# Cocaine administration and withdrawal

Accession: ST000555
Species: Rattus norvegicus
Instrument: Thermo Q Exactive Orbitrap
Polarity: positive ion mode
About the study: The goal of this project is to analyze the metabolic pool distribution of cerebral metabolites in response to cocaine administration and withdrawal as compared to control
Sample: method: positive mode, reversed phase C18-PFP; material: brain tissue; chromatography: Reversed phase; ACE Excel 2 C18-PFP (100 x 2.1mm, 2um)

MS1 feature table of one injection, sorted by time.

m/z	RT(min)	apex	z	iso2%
972.1	1.26	8.2e4	1	28
985.5	1.26	6.5e4	1	-
304.4	1.26	4.5e4	-	-
973.4	1.26	4.3e4	-	-
918.1	1.26	3.7e4	-	-
823.4	1.26	3.6e4	-	-
999.1	1.26	2.4e4	-	-
927.6	1.26	2.2e4	1	-
977.6	1.27	9.9e4	1	-
991.4	1.27	7.1e4	-	-
990.5	1.27	6.7e4	-	-
918.7	1.27	5.9e4	1	19
96.0	1.27	5.1e4	-	-
305.2	1.27	3.0e4	-	-
478.2	1.27	8.8e4	1	-
965.5	1.27	3.4e4	1	-
177.2	1.28	4.8e4	-	-
161.2	1.28	4.5e4	-	-
205.2	1.28	4.4e4	-	-
282.0	1.28	4.3e4	-	-
236.0	1.28	2.9e4	-	-
255.1	1.28	2.7e4	-	-
442.2	1.28	2.5e4	1	-
358.3	1.28	2.2e4	-	-
348.1	1.29	6.3e4	-	-
253.1	1.29	4.9e4	-	-
376.2	1.29	4.1e4	1	-
146.2	1.29	4.0e4	-	-
386.1	1.29	3.9e4	-	-
369.0	1.29	3.4e4	-	-
369.9	1.29	3.0e4	-	-
200.2	1.29	2.5e4	-	-
448.7	1.29	2.3e4	1	-
353.0	1.29	5.6e4	-	-
288.7	1.30	5.9e4	-	-
148.1	1.30	5.5e4	-	-
303.2	1.30	2.7e4	-	-
159.1	1.31	2.2e4	-	-
283.1	1.31	2.2e4	-	-
157.3	1.31	4.0e4	-	-
276.2	1.31	3.1e4	-	-
476.3	1.31	3.1e4	-	-
465.0	1.31	2.6e4	1	19
277.2	1.31	2.1e4	-	-
193.2	1.32	5.5e4	-	-
268.2	1.32	5.1e4	-	-
329.9	1.32	4.0e4	-	-
385.2	1.32	3.5e4	-	-
189.2	1.32	3.5e4	-	-
428.0	1.32	3.4e4	-	-
83.0	1.33	4.1e4	-	-
261.2	1.33	3.6e4	-	-
669.3	1.33	3.1e4	-	-
304.8	1.33	2.5e4	-	-
785.1	1.33	2.4e4	-	-
269.2	1.33	2.3e4	-	-
749.6	1.33	2.2e4	-	-
670.4	1.33	2.2e4	-	-
487.9	1.33	8.4e4	-	-
261.8	1.33	7.8e4	-	-
671.9	1.33	4.8e4	-	-
425.1	1.33	3.6e4	-	-
402.1	1.34	3.1e4	-	-
344.0	1.34	2.9e4	-	-
206.2	1.35	5.9e4	-	-
255.2	1.35	3.9e4	-	-
235.0	1.35	3.5e4	-	-
209.9	1.35	3.4e4	-	-
207.0	1.35	2.9e4	-	-
367.7	1.35	2.8e4	-	-
400.0	1.35	6.7e4	1	-
278.1	1.35	6.2e4	-	-
100.2	1.35	2.5e4	-	-
232.1	1.36	3.0e4	-	-
314.4	1.37	5.8e4	1	-
510.1	1.37	5.2e4	1	-
408.1	1.37	5.1e4	1	-
439.7	1.37	4.5e4	1	17
217.1	1.37	4.5e4	-	-
101.2	1.37	4.4e4	-	-
530.2	1.37	3.3e4	1	17
549.2	1.37	2.5e4	1	-
335.9	1.37	2.4e4	-	-
339.0	1.37	2.2e4	-	-
383.0	1.38	9.0e4	1	-
180.1	1.38	8.2e4	-	-
353.5	1.38	5.9e4	-	-
236.1	1.38	5.2e4	-	-
226.2	1.38	4.8e4	-	-
150.3	1.38	4.5e4	-	-
141.1	1.38	3.3e4	-	-
168.2	1.38	3.3e4	-	-
310.9	1.38	2.7e4	-	-
247.2	1.38	2.6e4	-	-
321.9	1.38	2.6e4	-	-
189.1	1.38	2.5e4	-	-
381.8	1.38	2.5e4	-	-
325.0	1.38	2.4e4	-	-
258.0	1.38	8.5e4	-	-
198.1	1.38	7.8e4	-	-
